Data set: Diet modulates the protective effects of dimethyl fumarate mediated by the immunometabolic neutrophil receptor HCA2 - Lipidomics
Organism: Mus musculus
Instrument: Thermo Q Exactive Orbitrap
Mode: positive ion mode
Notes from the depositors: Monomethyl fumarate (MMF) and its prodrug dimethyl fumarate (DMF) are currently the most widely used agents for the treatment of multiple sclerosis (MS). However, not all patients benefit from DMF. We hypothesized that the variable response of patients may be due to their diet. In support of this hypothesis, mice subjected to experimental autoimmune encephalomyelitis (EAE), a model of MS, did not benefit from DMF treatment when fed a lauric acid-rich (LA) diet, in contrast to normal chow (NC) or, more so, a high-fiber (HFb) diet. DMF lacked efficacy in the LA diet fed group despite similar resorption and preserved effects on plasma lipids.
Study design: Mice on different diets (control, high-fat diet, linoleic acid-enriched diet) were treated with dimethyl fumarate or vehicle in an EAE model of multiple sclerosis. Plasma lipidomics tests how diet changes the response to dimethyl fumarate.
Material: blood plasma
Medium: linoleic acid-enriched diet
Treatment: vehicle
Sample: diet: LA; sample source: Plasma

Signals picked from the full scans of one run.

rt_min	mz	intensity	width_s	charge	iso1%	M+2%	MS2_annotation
1.20	738.442	5.9e7	9	2	72	-
1.20	760.455	5.3e7	9	2	94	-
1.20	716.430	4.9e7	5	2	82	-
1.20	782.468	4.8e7	9	2	86	-
1.20	804.481	4.6e7	9	2	65	-
1.20	694.416	4.3e7	9	2	77	-
1.20	672.404	3.8e7	5	2	66	-
1.20	650.391	3.7e7	5	2	49	-
1.20	542.332	3.2e7	5	-	-	-
1.20	826.996	2.0e7	9	-	-	-
1.20	848.508	1.9e7	11	2	101	-
1.20	628.378	1.7e7	17	2	82	-
1.20	870.519	1.6e7	7	2	84	-
1.20	751.941	1.5e7	9	2	74	-
1.20	572.351	1.4e7	5	-	-	-
1.23	718.908	2.1e7	10	2	61	-
1.23	762.933	1.9e7	10	2	80	-
1.23	726.894	1.9e7	13	2	64	-
1.23	770.920	1.8e7	13	2	78	-
1.23	741.422	1.6e7	11	-	-	-
1.23	792.933	1.5e7	13	1	56	-
1.23	784.947	1.5e7	13	2	97	-
1.23	814.946	1.4e7	13	2	81	-
1.26	737.358	2.5e7	9	2	74	-
1.26	927.488	2.3e7	10	2	104	-
1.26	919.501	2.1e7	10	2	91	-
1.26	949.501	2.1e7	10	2	65	-
1.26	941.514	1.5e7	10	2	102	-
1.29	773.397	1.1e8	9	2	57	-
1.29	765.410	9.3e7	10	2	67	-
1.29	743.397	9.1e7	9	2	65	-
1.29	795.410	8.8e7	9	2	82	-
1.29	729.371	8.7e7	9	2	56	-
1.29	751.384	8.7e7	10	2	76	-
1.29	787.423	8.6e7	10	2	81	-
1.29	721.385	8.0e7	13	2	72	-
1.29	839.435	7.8e7	9	2	87	-
1.29	817.423	7.7e7	10	2	85	-
1.29	809.436	7.7e7	10	2	62	-
1.29	699.371	6.6e7	11	2	76	-
1.29	861.449	5.9e7	10	2	85	-
1.29	831.449	5.7e7	10	2	98	-
1.29	677.359	5.6e7	10	2	71	-
1.29	707.359	5.6e7	13	2	74	-
1.29	883.462	5.2e7	10	2	75	-
1.29	853.462	4.9e7	13	2	89	-
1.29	685.345	4.7e7	9	2	62	-
1.29	875.475	4.7e7	10	2	75	-
1.29	655.346	4.1e7	13	2	63	-
1.29	905.474	4.0e7	10	2	77	-
1.29	663.333	3.5e7	9	2	56	-
1.29	897.488	3.0e7	10	2	87	-
1.29	825.409	3.0e7	9	2	91	-
1.29	759.371	2.6e7	9	2	82	-
1.29	803.397	2.5e7	9	2	84	-
1.29	847.423	2.4e7	9	2	79	-
1.29	781.384	2.3e7	9	2	67	-
1.29	633.333	2.2e7	11	2	84	-
1.29	891.448	2.1e7	9	2	63	-
1.29	715.345	2.1e7	9	2	51	-
1.29	869.435	2.1e7	9	2	98	-
1.29	641.320	2.1e7	9	2	58	-
1.29	611.320	1.8e7	13	2	65	-
1.29	1375.755	1.5e7	10	1	55	22
1.29	913.461	1.5e7	10	2	121	-
1.29	1243.675	1.5e7	10	1	61	-
1.29	1391.725	1.5e7	9	1	46	-
1.29	971.513	1.4e7	9	-	-	-
1.29	935.473	1.3e7	9	-	-	-
1.33	1199.651	1.5e7	11	1	40	-
1.70	279.114	8.8e7	11	1	15	4
1.80	440.274	8.0e7	12	1	23	4	LPC 12:0, C20H42NO7P [M+H]+
2.27	490.287	2.8e7	15	1	26	-
2.32	468.306	2.8e8	13	1	25	4
2.32	518.321	6.3e7	13	1	31	5	LPC 18:3, C26H48NO7P [M+H]+
2.32	935.605	1.5e7	10	-	-	-	C44H93N2O14P2+
2.41	987.636	2.6e7	12	1	49	16
2.41	516.303	2.0e7	14	1	34	-
2.47	494.321	3.3e8	15	1	26	4
2.47	568.336	2.3e8	12	1	32	7
2.47	1013.651	4.6e7	15	1	61	19
2.47	1037.650	3.2e7	15	1	64	-
2.47	1111.665	1.7e7	21	-	-	-
2.47	1035.633	1.4e7	12	1	70	-
2.51	1087.666	5.4e7	15	1	74	22
2.51	566.318	1.4e7	18	1	39	-
2.57	544.337	5.9e8	14	1	32	6
2.57	1085.648	2.0e7	17	1	51	-
2.62	1063.667	1.6e8	14	1	56	17
2.66	520.337	1.8e9	16	1	29	5
2.66	1039.667	3.3e8	13	1	63	20
2.66	502.326	4.9e7	16	1	30	7
2.74	1061.648	4.4e7	16	1	57	-
2.78	455.269	5.2e7	11	1	30	-
2.78	542.318	3.9e7	18	1	29	-
2.80	508.336	2.8e7	11	1	24	-
2.87	1015.664	1.6e7	10	1	58	-
2.92	546.352	4.6e8	16	1	31	6
2.92	570.351	1.4e8	11	1	32	7	C30H53NO7P+
2.92	592.333	1.9e7	11	1	27	-
2.92	1091.695	1.4e7	16	1	69	36
2.97	518.318	7.5e7	14	1	26	-	C24H50NNaO7P+
2.97	568.333	6.7e7	14	1	28	-	C28H52NO7P [M+Na]+
3.11	496.337	1.9e9	13	1	26	5	C24H51NO7P+
3.11	991.667	3.6e8	10	1	55	20	C48H101N2O14P2+
3.11	1041.681	7.3e7	17	1	49	-
3.11	478.326	6.1e7	10	1	32	-
3.11	1013.648	3.5e7	14	1	66	-
3.20	1017.683	2.1e8	16	1	54	18
3.20	1067.696	3.6e7	13	1	54	-
3.20	1039.664	2.1e7	20	-	-	-
3.20	1024.726	1.8e7	14	1	68	-
3.24	529.396	1.4e8	13	1	28	7
3.24	1050.741	4.4e7	13	1	62	16
3.30	522.352	2.0e9	16	1	29	5	LPC 18:1, C26H52NO7P [M+H]+
3.30	1043.698	3.6e8	13	1	60	19
3.30	504.342	5.3e7	16	1	30	-
3.33	1587.024	1.5e7	13	1	89	-
3.37	1065.679	6.0e7	13	1	61	-	C52H104N2NaO14P2+
3.42	544.334	5.1e7	16	1	28	-
3.42	674.439	1.5e7	13	3	87	-
3.46	548.367	1.0e8	16	1	33	6
3.46	936.604	1.7e7	16	2	92	-
3.46	630.413	1.6e7	19	3	87	-
3.46	659.764	1.6e7	13	3	103	-
3.46	645.089	1.6e7	16	3	122	-
3.51	892.577	2.5e7	16	2	101	-
3.51	914.590	2.0e7	16	2	115	-
3.51	570.349	1.5e7	13	1	32	-
3.55	870.564	2.8e7	17	2	96	-
3.60	510.352	3.2e7	14	1	30	6
3.60	848.551	3.1e7	17	2	93	-
3.60	482.357	2.8e7	11	1	26	5	C24H53NO6P+
3.60	826.539	2.7e7	17	2	94	-
3.60	804.526	2.0e7	17	2	85	-
3.64	782.513	1.5e7	17	2	69	-
3.70	616.173	3.9e7	19	1	41	9
3.74	508.373	1.4e7	14	1	29	-
3.88	546.350	2.4e8	13	1	29	5
3.92	487.277	3.0e7	22	1	28	-
4.00	524.368	2.2e9	12	1	30	6	C26H55NO7P+
4.00	1047.730	4.2e8	12	1	59	21	C52H109N2O14P2+
4.00	1069.711	1.1e8	12	1	59	20	C52H108N2NaO14P2+
4.00	506.358	5.3e7	12	1	33	-	C26H53NO6P+
4.00	1593.072	2.7e7	10	1	102	49
4.05	1073.745	2.7e7	9	1	59	-
4.08	550.383	9.6e7	12	1	32	5
4.08	482.321	1.8e7	13	1	24	-
4.39	538.384	2.8e7	11	1	29	6	LPC 19:0, C27H56NO7P [M+H]+
4.81	552.401	2.9e7	10	1	31	6
4.81	574.383	1.8e7	11	1	31	5	C28H58NNaO7P+
4.85	622.442	5.2e7	11	1	35	8	C32H65NO8P+
4.85	644.424	2.8e7	10	1	35	8
5.75	647.513	4.3e7	14	1	41	8	C35H71N2O6P [M+H]+
5.75	669.494	2.8e7	11	1	40	9
5.75	672.458	2.1e7	8	1	40	9	C34H68NNaO8P+
5.80	650.476	5.4e7	14	1	38	9	C34H69NO8P+
5.85	675.676	7.6e7	11	1	48	-
5.85	338.341	5.7e7	11	1	25	-	FA 22:1 amide, C22H43NO [M+H]+
6.19	702.507	2.2e7	13	1	43	11	C38H72NO8P [M+H]+
6.61	479.371	1.4e7	11	1	29	5
6.91	675.543	1.3e8	15	1	41	9	C37H75N2O6P [M+H]+
6.91	778.537	5.3e7	13	1	48	-	PC 36:6, C44H76NO8P [M+H]+
6.91	697.524	4.4e7	15	1	41	10	C37H75N2NaO6P+
7.06	678.506	2.8e8	17	1	40	9	PC 28:0, C36H72NO8P [M+H]+
7.06	854.567	6.1e7	14	1	55	18	C50H81NO8P+
7.06	700.487	4.9e7	17	1	42	9	PC 28:0, C36H72NO8P [M+Na]+
7.06	1372.792	1.8e7	14	1	74	32
7.11	804.552	6.7e7	23	1	50	16	C46H78NO8P [M+H]+
7.16	704.521	1.7e8	17	1	42	10	C38H75NO8P+
7.16	701.558	1.2e8	14	1	44	10	SM 34:2;O2, C39H77N2O6P [M+H]+
7.16	726.503	3.5e7	17	1	40	10	C38H74NNaO8P+
7.16	723.539	3.4e7	17	1	44	10	C39H77N2NaO6P+
7.25	754.537	2.3e8	15	1	47	12
7.25	776.518	4.5e7	15	1	45	-
7.40	830.567	1.6e8	16	1	54	16
7.40	802.534	3.2e7	19	1	48	-	C44H78NO8P [M+Na]+
7.40	608.464	2.3e7	16	1	34	9	LPC 24:0, C32H66NO7P [M+H]+
7.40	852.549	2.2e7	19	1	55	-
7.46	730.537	6.0e8	16	1	45	11	C40H77NO8P+
7.46	780.552	2.1e8	22	1	49	-	C44H78NO8P [M+H]+
7.50	752.518	8.7e7	16	1	47	-	C40H76NO8P [M+Na]+
7.62	689.558	8.1e7	17	1	43	10
7.62	778.534	5.9e7	26	1	48	-	C42H78NNaO8P+
7.62	711.540	1.6e7	17	1	44	9
7.67	756.553	4.9e8	30	1	47	12
7.73	806.568	4.5e8	20	1	50	14	C46H81NO8P+
7.73	828.549	5.9e7	16	1	51	-	C46H80NO8P [M+Na]+
7.84	719.568	1.9e7	16	1	42	-	C39H79N2O7P [M+H]+
7.89	599.502	5.5e7	13	1	45	9
7.89	876.557	2.5e7	13	1	55	-
7.94	1564.127	2.4e7	17	1	94	48
7.94	1586.109	1.6e7	17	1	91	78
7.94	718.537	1.4e7	20	1	42	11
8.00	782.568	9.0e8	17	1	48	14
8.00	804.549	1.1e8	20	1	48	-
8.00	625.518	2.2e7	13	1	43	11	C41H70O5 [M+H-H2O]+
8.05	856.583	5.1e7	23	1	57	17	C50H83NO8P+
8.05	768.553	2.8e7	16	1	46	-
8.05	575.502	1.8e7	17	1	39	8	C37H68O5 [M+H-H2O]+
8.22	794.568	1.8e7	19	1	49	-	C45H80NO8P [M+H]+
8.22	740.559	1.6e7	15	1	47	12
8.27	756.553	4.4e8	20	1	47	12
8.27	744.553	9.1e7	16	1	45	11	C41H78NO8P [M+H]+
8.27	778.535	5.8e7	15	1	48	-	C42H78NO8P [M+Na]+
8.27	1194.816	4.2e7	16	1	80	34
8.37	828.548	7.6e7	21	1	49	27
8.37	770.568	4.2e7	28	1	44	11	C43H81NO8P+
8.44	806.568	3.0e9	15	1	51	17	PC 38:6, C46H80NO8P [M+H]+
8.44	703.574	1.1e9	15	1	44	11
8.44	1612.127	2.0e8	15	1	103	63
8.44	1509.133	1.0e8	15	1	96	52
8.44	1562.111	3.3e7	15	1	98	-
8.44	725.555	3.0e7	19	1	41	11
8.44	1634.108	2.7e7	15	1	122	78
8.44	1588.126	2.1e7	19	1	93	-
8.44	1531.114	2.0e7	15	1	93	61
8.44	1407.142	1.8e7	12	-	-	-
8.50	1638.142	5.6e7	16	1	107	64
8.50	1512.092	4.4e7	19	1	95	-
8.50	776.578	2.2e7	18	1	44	-
8.50	1535.158	1.4e7	16	1	92	-
8.57	832.582	8.1e8	14	1	54	16
8.57	706.537	5.7e8	18	1	43	11	C38H77NO8P+
8.57	854.565	2.7e7	18	1	55	-	C48H82NO8P [M+Na]+
8.57	728.519	1.8e7	18	1	39	-
8.57	802.594	1.4e7	18	1	47	-	C44H85NO9P+
8.63	738.645	2.7e8	14	1	46	12
8.63	1538.110	3.6e7	18	1	88	-
8.68	1464.097	1.1e8	10	1	91	43
8.68	754.534	8.4e7	14	1	43	-
8.68	1438.080	2.8e7	14	1	87	-
8.68	1488.092	1.8e7	18	1	78	-
8.74	732.553	2.3e9	18	1	44	11
8.74	729.590	2.9e7	18	1	49	11	SM 36:2;O2, C41H81N2O6P [M+H]+
8.74	1536.093	2.0e7	14	1	103	-
8.80	1514.113	2.1e8	15	1	94	-
8.80	804.549	5.4e7	19	1	49	-	C46H79NO8P+
8.80	782.644	3.6e7	19	1	50	-
8.80	764.522	2.0e7	15	-	-	-	C43H75NO8P+
8.80	1586.110	1.6e7	18	1	111	-
8.87	782.569	5.6e9	19	1	49	-
8.87	1564.129	5.9e8	15	1	98	50
8.87	570.546	4.3e7	18	1	40	-
8.87	1524.121	2.1e7	12	-	-	-
8.93	808.583	1.9e9	15	1	52	15
8.93	1590.144	2.3e8	12	1	98	53
8.93	1616.159	5.5e7	15	1	108	50
8.93	830.565	2.7e7	15	1	50	-
9.00	1540.128	2.1e8	30	1	94	-
9.05	758.627	3.3e7	22	1	39	-
9.05	1490.112	3.1e7	37	1	87	-
9.05	2273.687	2.1e7	10	1	194	-
9.05	2299.694	1.4e7	14	1	59	38
9.11	758.569	8.3e9	22	1	47	12	PC 34:2, C42H80NO8P [M+H]+
9.11	1516.130	2.5e9	14	1	94	47
9.11	1516.931	1.5e7	14	-	-	-
9.11	1517.336	1.5e7	14	-	-	-
9.17	1542.144	9.5e8	15	1	92	46
9.17	780.550	9.0e7	25	1	48	-	C42H80NO8P [M+Na]+
9.17	1538.110	2.7e7	22	1	121	-
9.17	1543.590	2.0e7	22	1	54	-
9.17	1556.088	1.4e7	22	2	159	-
9.24	784.584	3.5e9	18	1	49	13
9.24	1568.158	2.8e8	15	1	86	42
9.24	1498.083	2.7e7	12	1	78	43
9.24	1569.606	2.7e7	15	1	64	-
9.24	1557.602	1.6e7	15	1	27	-
9.24	1956.416	1.4e7	22	1	86	35
9.30	806.565	8.6e7	22	1	52	-	C46H81NO8P+
9.30	770.568	4.6e7	14	1	45	-	C43H81NO8P+
9.30	740.522	4.4e7	14	1	44	-	C41H75NO8P+
9.30	1524.099	2.4e7	14	1	98	45
9.30	599.502	1.8e7	14	1	43	-
9.30	1564.630	1.7e7	25	2	236	-
9.37	766.537	3.9e7	14	1	49	12	C43H77NO8P+
9.37	577.518	3.7e7	14	1	37	-	C37H69O4+
9.37	820.583	2.4e7	14	1	49	-	C47H82NO8P [M+H]+
9.37	625.518	1.6e7	14	1	45	-	C41H70O5 [M+H-H2O]+
9.41	720.554	1.5e7	18	1	44	-	C39H79NO8P+
9.48	1511.174	5.5e7	15	1	94	45
9.48	775.594	3.3e7	11	1	43	-
9.53	753.613	1.6e9	15	1	45	11
9.53	808.583	1.6e9	19	1	51	-
9.53	1561.189	1.2e8	15	1	93	49
9.53	752.607	1.0e8	19	-	-	-
9.53	792.588	5.2e7	19	1	55	14	PC O-38:6, C46H82NO7P [M+H]+
9.53	830.565	2.1e7	22	1	53	-
9.53	716.522	1.5e7	15	1	47	-	C39H75NO8P+
9.53	1536.182	1.5e7	19	-	-	-
9.60	1568.160	2.4e8	18	1	94	48
9.60	1592.160	2.1e8	15	1	102	69
9.60	1537.189	1.7e8	15	1	92	46
9.60	904.590	1.4e8	18	1	50	15
9.60	1671.139	5.7e7	25	1	104	55
9.60	1616.160	5.5e7	19	1	103	-
9.60	1695.138	3.2e7	12	1	94	64
9.60	818.603	3.1e7	18	1	52	14
9.60	1530.145	2.9e7	18	1	86	39
9.60	1640.166	2.5e7	15	1	93	99
9.60	784.660	2.0e7	44	-	-	-
9.60	1791.145	1.8e7	12	1	87	52
9.66	627.534	2.8e8	18	1	47	12
9.66	746.569	1.9e8	18	1	46	11
9.66	887.563	4.7e7	15	1	45	17
9.66	1774.119	1.4e7	15	1	99	64
9.73	810.598	9.1e8	26	1	49	-
9.73	834.599	3.7e8	22	1	51	15	PC 40:6, C48H84NO8P [M+H]+
9.73	766.574	4.3e7	15	1	49	-	C44H81NO7P+
9.73	1556.161	1.7e7	19	1	90	41
9.73	748.527	1.6e7	15	1	41	-
9.78	692.559	2.8e7	22	1	44	9	C38H79NO7P+
9.85	796.584	8.9e7	17	1	52	-	C45H83NO8P+
9.85	822.600	1.5e7	34	1	54	-	C47H85NO8P+
9.90	603.535	2.9e7	14	1	46	10
9.96	832.582	4.4e7	27	1	54	-	C46H84NO8P [M+Na]+
9.96	718.575	2.2e7	34	1	48	12	C40H80NO7P [M+H]+
10.01	663.454	5.7e8	13	1	46	11
10.01	1342.928	1.6e8	13	1	92	45
10.01	607.391	9.9e7	13	1	41	9
10.01	680.480	8.0e7	13	1	45	11
10.01	685.435	5.8e7	13	1	46	-
10.01	551.328	3.0e7	13	1	39	-
10.01	708.511	2.0e7	13	1	49	-
10.01	495.266	1.6e7	13	1	31	-
10.06	790.572	3.8e7	12	1	48	-
10.06	794.568	2.5e7	12	1	51	-	C45H80NO8P [M+H]+
10.06	742.574	1.8e7	16	1	45	-	PC O-34:3, C42H80NO7P [M+H]+
10.12	768.591	3.3e8	16	1	50	13	C44H83NO7P+
10.12	772.586	3.0e8	17	1	50	13	C43H83NO8P+
10.12	816.587	1.7e7	13	1	56	-
10.16	794.605	2.6e8	17	1	53	13	PC O-38:5, C46H84NO7P [M+H]+
10.16	806.567	8.7e7	38	-	-	-
10.16	798.599	4.6e7	21	1	47	12	C45H85NO8P+
10.16	1556.164	3.6e7	14	1	85	45
10.16	1578.185	3.2e7	14	1	97	59
10.16	1552.169	2.8e7	14	1	108	52
10.23	784.586	3.2e9	14	1	48	-
10.23	1568.163	2.5e8	14	1	100	52
10.23	1594.177	9.9e7	25	1	89	51
10.23	1590.143	2.8e7	18	1	109	68
10.30	810.600	9.1e8	18	1	50	15	C46H84NO8P [M+H]+
10.30	1618.176	1.3e8	15	1	98	63
10.30	860.615	3.3e7	18	1	52	19
10.30	1640.160	1.4e7	11	-	-	-
10.36	834.600	1.9e9	14	1	53	17	C48H85NO8P+
10.36	1668.192	5.8e7	14	1	98	-
10.36	1644.192	5.6e7	14	1	105	59
10.36	856.581	4.9e7	14	1	57	17
10.40	734.570	6.8e8	14	1	44	11
10.40	731.606	1.2e8	14	1	46	12	SM 36:1;O2, C41H83N2O6P [M+H]+
10.40	744.590	6.7e7	19	1	44	11
10.40	1518.144	2.1e7	14	1	85	-
10.40	629.550	1.9e7	11	1	47	-
10.40	1597.188	1.9e7	29	-	-	-
10.40	771.608	1.5e7	11	-	-	-
10.40	756.551	1.4e7	10	-	-	-
10.47	1494.146	8.2e7	15	1	91	44
10.47	1544.159	5.6e7	18	1	86	-
10.54	760.586	8.1e9	22	1	47	12	C42H82NO8P [M+H]+
10.54	1520.163	1.3e9	19	1	96	48
10.54	782.566	6.3e7	29	1	46	-	C42H82NNaO8P+
10.54	2281.244	2.5e7	12	2	141	-
10.54	2279.737	2.5e7	15	1	194	-
10.54	2282.747	1.4e7	12	1	54	-
10.60	760.658	5.3e7	22	1	42	-
10.60	760.528	3.9e7	22	1	49	-
10.60	760.678	1.7e7	22	-	-	-
10.60	2302.724	1.6e7	19	1	75	90
10.67	1546.177	3.3e8	18	1	93	48
10.67	1542.143	2.6e7	22	1	106	-
10.67	2315.734	1.4e7	11	1	74	69
10.76	1570.178	2.6e8	17	1	99	-
10.76	684.203	2.5e7	13	1	63	51
10.83	810.601	5.1e9	17	1	51	14	C46H84NO8P [M+H]+
10.83	1596.192	2.0e8	26	1	98	-
10.83	836.614	9.7e7	24	1	54	16
10.83	794.605	1.7e7	20	1	56	-	PC O-38:5, C46H84NO7P [M+H]+
10.89	1620.193	4.1e8	17	1	105	56
10.89	832.580	7.6e7	20	1	54	-	C46H84NO8P [M+Na]+
10.89	810.522	2.9e7	17	1	51	-
10.89	810.538	2.3e7	17	-	-	-
10.95	1642.174	2.9e7	14	1	117	74
10.95	1618.175	1.8e7	18	1	84	-
10.95	770.607	1.6e7	21	1	43	-
11.00	1699.169	1.9e7	10	-	-	-
11.06	1598.202	1.4e8	30	1	65	24
11.06	629.550	1.0e8	12	1	46	11
11.06	906.607	4.2e7	12	1	54	16
11.06	889.581	1.4e7	12	1	45	-
11.11	786.602	8.3e9	19	1	48	13	C44H85NO8P+
11.11	1572.195	1.4e9	16	1	97	50
11.11	1675.171	6.6e7	13	1	106	53
11.16	786.678	4.8e7	19	1	47	11
11.16	2357.790	2.1e7	23	-	-	-
11.16	786.699	2.0e7	19	1	45	-
11.16	2358.284	1.8e7	13	2	290	-
11.16	786.504	1.7e7	19	1	55	-
11.22	2380.266	1.8e7	16	2	194	-
11.22	2379.772	1.7e7	13	1	210	-
